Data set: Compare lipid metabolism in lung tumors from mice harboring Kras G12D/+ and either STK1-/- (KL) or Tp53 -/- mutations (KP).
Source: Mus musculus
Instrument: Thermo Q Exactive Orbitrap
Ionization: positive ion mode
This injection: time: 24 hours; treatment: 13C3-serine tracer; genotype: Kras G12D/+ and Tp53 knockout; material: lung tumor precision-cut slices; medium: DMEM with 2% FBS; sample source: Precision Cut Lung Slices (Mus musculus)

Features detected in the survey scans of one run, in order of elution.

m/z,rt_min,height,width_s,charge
604.602,13.26,2.0e6,5,1
602.565,13.26,6.2e5,2,-
567.528,13.26,5.5e5,3,-
619.529,13.27,5.6e6,6,1
641.511,13.27,5.0e6,5,1
1277.354,13.27,4.0e6,8,1
775.668,13.27,2.9e6,6,1
745.622,13.27,1.5e6,4,1
1137.806,13.27,1.5e6,5,-
622.614,13.27,1.3e6,4,1
956.863,13.27,1.2e6,18,-
582.582,13.27,1.1e6,4,1
614.587,13.27,8.1e5,6,-
865.710,13.27,5.8e5,19,-
616.529,13.27,3.7e6,7,1
1276.353,13.27,3.0e6,8,-
563.503,13.27,2.5e6,6,1
1074.773,13.27,2.1e6,6,1
632.597,13.27,1.3e6,5,1
846.637,13.27,1.2e6,5,-
657.485,13.27,7.6e5,5,-
718.610,13.28,3.1e6,6,1
540.535,13.28,1.4e6,6,1
682.634,13.28,9.9e5,6,1
686.571,13.30,5.9e6,15,1
833.666,13.30,1.3e6,4,-
847.640,13.30,7.5e5,5,-
869.673,13.30,5.9e5,15,-
630.618,13.31,1.7e6,6,1
832.663,13.31,1.4e6,7,-
828.646,13.31,1.2e6,15,1
785.652,13.31,7.8e5,15,-
1574.329,13.32,3.1e6,4,1
802.690,13.32,1.3e6,7,1
669.545,13.32,8.2e5,14,1
818.639,13.32,7.3e5,3,-
868.668,13.33,2.6e6,14,-
648.629,13.33,1.3e6,5,1
830.606,13.34,8.4e5,9,1
888.645,13.34,5.6e5,5,-
748.586,13.34,3.2e6,6,1
818.700,13.34,1.3e6,8,-
1587.315,13.34,9.2e5,5,-
819.647,13.34,6.0e5,6,2
595.585,13.35,3.5e6,6,1
1631.378,13.35,9.5e5,4,-
1679.341,13.35,8.2e5,8,1
851.640,13.36,2.6e6,12,-
833.156,13.36,8.6e5,7,-
1638.856,13.36,7.4e5,3,-
1575.274,13.36,7.3e5,6,-
837.671,13.37,4.7e6,14,-
1635.418,13.37,1.3e6,5,1
1593.267,13.37,9.2e5,6,1
1625.348,13.37,6.9e5,6,-
782.596,13.38,1.3e6,2,-
1649.346,13.38,8.3e5,8,1
1588.318,13.38,5.4e5,6,-
1547.245,13.39,1.3e6,8,1
1026.774,13.39,8.3e5,6,1
824.614,13.40,3.7e6,8,-
1603.307,13.40,1.7e6,5,1
821.733,13.40,7.9e5,8,-
838.676,13.41,9.9e5,14,-
1648.343,13.41,8.6e5,6,-
749.625,13.41,5.6e5,6,-
799.639,13.41,9.2e5,17,-
759.608,13.41,8.9e5,10,-
688.579,13.41,5.4e5,12,-
756.589,13.42,3.9e6,15,1
825.621,13.42,2.4e6,13,1
852.646,13.42,1.3e6,11,-
845.724,13.42,7.4e5,15,-
848.650,13.43,2.2e6,12,1
626.635,13.44,1.3e6,8,-
608.624,13.44,1.2e6,5,-
888.646,13.44,7.3e5,7,-
829.652,13.44,6.0e5,4,-
703.547,13.44,5.6e5,10,-
806.607,13.45,3.6e6,9,1
649.623,13.45,1.5e6,5,1
832.663,13.45,9.1e5,5,-
932.836,13.45,7.8e5,9,-
912.802,13.45,7.8e5,12,1
1206.842,13.45,5.9e5,13,-
648.556,13.46,1.4e6,5,1
651.553,13.46,1.1e6,6,-
874.669,13.46,7.8e5,5,-
934.784,13.46,5.6e5,9,1
800.653,13.47,5.8e6,12,1
645.545,13.47,2.0e6,8,-
611.561,13.47,1.3e6,5,-
784.613,13.47,8.5e5,8,-
599.543,13.47,5.5e5,4,-
782.606,13.48,4.3e6,9,-
646.598,13.48,1.2e6,5,1
667.527,13.48,1.2e6,7,1
860.805,13.48,1.1e6,15,-
898.653,13.48,6.9e5,24,-
1028.863,13.48,5.9e5,20,-
1160.002,13.48,5.7e6,4,1
607.469,13.48,4.1e6,5,1
883.793,13.48,3.4e6,17,-
818.654,13.48,3.2e6,10,-
1155.047,13.48,1.6e6,4,1
758.605,13.48,1.4e6,9,-
549.487,13.48,1.3e6,13,-
940.832,13.48,6.6e5,7,-
624.556,13.49,2.1e6,7,1
646.548,13.49,8.7e5,9,-
858.678,13.49,8.0e5,5,1
656.633,13.49,5.6e5,5,-
745.557,13.49,5.4e5,12,-
544.530,13.50,2.1e6,5,1
818.685,13.50,1.8e6,6,1
861.809,13.50,6.8e5,15,-
1029.866,13.50,5.6e5,9,-
509.493,13.51,5.2e6,5,1
788.688,13.51,4.3e6,5,-
527.503,13.51,3.4e6,6,1
794.706,13.51,8.4e5,9,1
802.660,13.51,8.2e5,13,-
912.836,13.51,7.4e5,19,-
1138.819,13.51,7.4e5,8,1
625.632,13.51,6.7e5,5,-
885.802,13.51,5.5e5,5,-
786.682,13.52,5.4e6,5,-
882.790,13.52,5.2e6,17,-
787.685,13.52,4.5e6,4,-
725.396,13.52,4.3e6,5,1
589.519,13.52,1.1e6,7,-
1630.327,13.52,6.8e5,11,1
600.519,13.52,5.8e5,12,-
1183.846,13.53,1.1e6,9,-
931.772,13.53,6.8e5,9,-
624.629,13.53,6.8e5,7,-
956.740,13.53,6.6e5,7,-
819.657,13.53,5.9e5,9,-
954.850,13.54,3.0e6,37,1
642.578,13.54,2.1e6,6,1
712.587,13.54,1.6e6,12,1
797.653,13.54,9.6e5,7,-
798.657,13.54,8.7e5,5,-
716.522,13.54,6.7e5,10,-
787.606,13.55,1.2e6,17,-
794.643,13.55,1.1e6,15,-
1652.376,13.55,9.5e5,6,1
668.655,13.55,2.0e6,6,1
1050.773,13.55,1.6e6,5,1
884.798,13.55,1.2e6,16,-
957.742,13.55,5.9e5,5,-
996.732,13.55,5.5e5,4,-
800.616,13.56,5.4e6,8,1
722.680,13.56,3.0e6,26,1
850.668,13.56,2.5e6,8,1
1182.842,13.56,1.4e6,9,-
651.647,13.56,7.5e5,6,-
579.582,13.56,7.2e5,6,-
852.691,13.56,6.7e5,4,-
861.681,13.57,4.7e6,7,1
650.644,13.57,9.2e5,7,-
644.551,13.58,3.0e6,7,-
928.830,13.58,1.3e6,4,-
795.645,13.58,7.7e5,9,-
652.650,13.58,6.3e5,6,-
784.585,13.58,6.3e5,5,-
834.679,13.58,5.7e5,5,-
568.529,13.59,1.7e6,7,1
756.552,13.59,8.2e5,32,-
833.710,13.60,5.9e6,7,1
848.614,13.60,1.7e6,5,1
647.500,13.61,4.7e6,6,1
780.671,13.61,2.4e6,5,1
654.545,13.61,8.4e5,4,-
826.668,13.61,2.0e6,10,1
610.527,13.61,1.6e6,4,1
956.862,13.61,1.2e6,37,-
820.663,13.61,1.0e6,4,1
663.474,13.61,9.6e5,6,1
1184.852,13.61,5.5e5,15,-
596.597,13.62,6.0e6,6,-
832.240,13.62,3.6e6,4,1
856.723,13.62,3.2e6,6,1
598.604,13.62,3.2e6,5,1
684.568,13.62,3.0e6,6,1
705.661,13.62,2.3e6,6,1
1263.118,13.62,1.0e6,5,1
633.485,13.62,9.7e5,5,1
759.637,13.62,7.8e5,8,1
773.653,13.62,6.3e5,6,-
595.529,13.63,6.2e6,6,1
597.601,13.63,4.3e6,6,-
650.626,13.63,7.2e5,6,-
650.571,13.63,7.0e5,8,-
1314.201,13.64,3.4e6,5,1
890.663,13.64,2.9e6,8,1
1501.347,13.64,7.5e5,6,1
1292.219,13.65,4.5e6,5,1
610.592,13.65,2.2e6,5,1
874.631,13.65,1.7e6,7,1
1504.356,13.65,1.1e6,6,1
764.521,13.65,8.9e5,5,-
1026.773,13.65,7.7e5,5,-
815.554,13.65,6.3e5,31,-
762.528,13.65,6.1e5,43,-
553.519,13.66,3.2e6,13,-
859.726,13.66,3.1e6,7,1
986.757,13.66,8.2e5,4,-
1004.781,13.66,7.3e5,4,-
1076.788,13.67,1.5e6,5,1
824.695,13.67,1.1e6,6,1
571.549,13.67,1.1e6,8,-
807.763,13.67,6.1e5,31,-
535.508,13.68,3.3e6,10,1
640.624,13.68,3.8e6,6,1
864.645,13.68,9.9e5,16,-
824.616,13.69,6.1e6,6,1
837.682,13.69,5.5e6,7,1
823.666,13.69,4.5e6,6,-
570.545,13.69,3.0e6,8,-
1002.773,13.69,2.2e6,7,1
554.523,13.69,1.4e6,9,-
916.678,13.70,4.1e6,8,1
864.707,13.70,7.2e5,12,-
865.648,13.71,6.0e5,13,-
1617.379,13.71,6.0e5,4,-
669.545,13.72,3.0e6,6,1
691.526,13.72,2.6e6,5,1
824.669,13.72,2.1e6,7,1
806.760,13.72,1.1e6,24,-
1052.789,13.72,8.7e5,7,-
884.806,13.72,7.6e5,5,-
1084.670,13.72,6.3e5,6,-
915.855,13.72,5.9e5,24,-
819.714,13.73,5.9e6,10,-
630.544,13.73,1.5e6,6,1
665.490,13.73,1.4e6,6,1
914.723,13.73,1.3e6,10,-
867.717,13.73,1.1e6,13,1
890.808,13.73,8.9e5,16,-
639.475,13.73,8.0e5,6,1
654.597,13.73,7.6e5,6,-
622.613,13.74,3.7e6,7,1
608.597,13.74,2.6e6,5,1
668.561,13.74,2.4e6,7,1
651.534,13.74,1.9e6,7,1
740.522,13.74,1.5e6,8,1
962.757,13.74,1.3e6,7,1
906.791,13.74,9.9e5,27,-
722.511,13.74,5.5e5,5,-
590.587,13.75,2.7e6,5,1
609.524,13.75,2.5e6,13,-
660.558,13.75,1.9e6,5,1
865.713,13.75,9.5e5,8,-
914.852,13.75,7.3e5,31,-
1053.792,13.75,6.1e5,8,-
894.791,13.75,5.6e5,15,-
1001.836,13.75,1.0e6,30,-
845.724,13.75,5.6e5,3,-
889.804,13.76,2.2e6,24,-
917.732,13.76,1.8e6,12,1
941.827,13.76,6.6e5,23,-
1004.844,13.76,5.4e5,27,-
732.590,13.77,1.9e6,6,-
915.727,13.77,1.1e6,8,-
924.741,13.77,6.0e5,15,-
826.632,13.78,5.7e6,8,1
892.814,13.78,2.0e6,26,-
838.713,13.78,1.6e6,6,1
804.648,13.78,9.7e5,8,1
820.719,13.79,1.9e6,13,1
599.502,13.79,1.1e6,9,1
738.603,13.79,1.0e6,13,-
907.794,13.79,8.2e5,27,-
876.684,13.79,7.6e5,8,-
1028.789,13.80,1.9e6,6,1
859.815,13.80,9.5e5,15,-
876.659,13.80,8.9e5,15,1
733.593,13.80,7.7e5,7,-
849.682,13.80,7.5e5,13,-
755.726,13.80,6.5e5,9,-
688.620,13.80,6.2e5,5,-
716.522,13.80,5.7e5,11,-
654.618,13.81,4.3e6,9,1
888.801,13.81,3.7e6,21,-
808.622,13.81,2.8e6,13,1
932.806,13.81,2.8e6,21,1
909.770,13.81,1.2e6,13,1
976.765,13.81,1.1e6,5,1
1003.843,13.81,1.1e6,23,-
581.531,13.81,7.5e5,21,-
960.877,13.81,6.2e5,14,-
1689.556,13.81,5.7e5,17,1
726.544,13.81,5.6e5,5,-
891.811,13.82,2.9e6,28,-
856.744,13.82,2.4e6,15,-
813.547,13.82,1.2e6,30,1
1226.868,13.82,8.4e5,7,1
880.797,13.82,8.0e5,16,-
1687.551,13.82,7.4e5,16,-
914.661,13.82,6.2e5,8,-
772.273,13.82,2.4e6,6,1
896.637,13.82,8.7e5,23,-
775.640,13.82,6.4e5,9,-
747.699,13.82,6.0e5,10,1
902.808,13.83,5.2e6,18,-
743.686,13.83,3.1e6,10,-
712.587,13.83,1.7e6,6,1
683.501,13.83,1.1e6,6,1
978.846,13.83,1.0e6,24,-
694.610,13.83,1.0e6,8,1
1196.858,13.83,9.0e5,8,1
749.706,13.83,7.6e5,12,-
772.666,13.83,6.1e5,14,-
739.607,13.83,5.5e5,13,-
740.676,13.84,1.9e6,11,1
861.823,13.84,8.2e5,14,1
864.834,13.84,8.2e5,19,-
751.713,13.84,7.8e5,8,1
606.543,13.84,7.7e5,10,-
1686.549,13.84,6.4e5,13,-
874.724,13.85,2.4e6,16,1
907.823,13.85,1.1e6,14,-
957.866,13.85,8.8e5,36,-
682.649,13.85,8.0e5,15,1
893.816,13.85,6.3e5,17,1
1688.555,13.85,6.1e5,14,-
881.778,13.86,4.6e6,17,-
855.741,13.86,4.3e6,17,-
585.524,13.86,3.5e6,6,1
875.656,13.86,2.9e6,26,-
670.577,13.86,2.6e6,6,1
759.609,13.86,2.6e6,7,1
979.842,13.86,2.1e6,22,1
744.689,13.86,1.7e6,10,1
908.767,13.86,1.5e6,15,-
774.637,13.86,1.4e6,9,-
611.540,13.86,1.2e6,7,1
641.490,13.86,9.7e5,5,1
959.874,13.86,9.3e5,22,-
885.730,13.86,6.1e5,16,-
906.759,13.86,5.9e5,13,-
554.513,13.87,1.4e6,15,1
800.698,13.87,1.1e6,6,-
600.556,13.88,2.1e6,7,1
934.813,13.88,7.8e5,15,-
900.649,13.88,6.1e5,7,1
758.605,13.89,5.5e6,8,-
565.519,13.89,3.3e6,6,1
857.747,13.89,1.0e6,15,-
653.551,13.89,1.0e6,16,1
905.758,13.89,9.8e5,15,-
814.633,13.89,6.4e5,6,-
656.561,13.89,5.8e5,19,-
858.750,13.89,6.1e6,16,1
621.546,13.89,2.8e6,9,1
976.833,13.89,2.8e6,22,-
871.714,13.89,1.6e6,15,1
659.501,13.89,9.5e5,5,1
911.825,13.89,9.4e5,35,-
831.666,13.89,6.5e5,12,-
942.695,13.90,2.9e6,6,1
884.807,13.90,1.7e6,15,-
932.768,13.90,1.6e6,15,1
916.833,13.90,1.4e6,15,1
883.807,13.90,1.0e6,13,-
974.816,13.90,9.1e5,12,-
523.508,13.90,8.4e5,9,-
794.572,13.90,5.9e5,20,-
837.548,13.91,8.3e5,25,-
810.638,13.91,7.5e5,6,-
844.725,13.92,3.3e6,7,1
977.836,13.92,1.9e6,21,-
830.663,13.92,1.2e6,13,-
894.736,13.92,1.0e6,12,-
895.816,13.92,8.5e5,18,1
930.761,13.92,7.7e5,12,-
932.863,13.92,6.2e5,16,1
518.369,13.92,5.8e5,37,-
656.594,13.92,5.7e5,10,-
874.653,13.93,5.6e6,51,-
858.790,13.93,4.2e6,15,1
670.610,13.93,2.2e6,6,1
890.723,13.93,1.3e6,12,-
652.551,13.93,1.2e6,5,-
865.836,13.93,8.5e5,21,-
620.597,13.93,5.5e5,6,-
972.770,13.93,5.4e5,12,-
776.653,13.94,3.6e6,8,1
885.811,13.94,9.2e5,15,1
1004.866,13.94,6.5e5,13,1
876.646,13.95,1.9e6,5,1
800.653,13.95,1.8e6,8,1
715.606,13.95,6.7e5,8,-
975.821,13.95,6.6e5,12,-
984.894,13.95,6.1e5,21,-
684.650,13.96,1.5e6,6,-
671.561,13.96,1.4e6,6,1
954.828,13.96,9.8e5,21,-
692.655,13.96,3.3e6,5,1
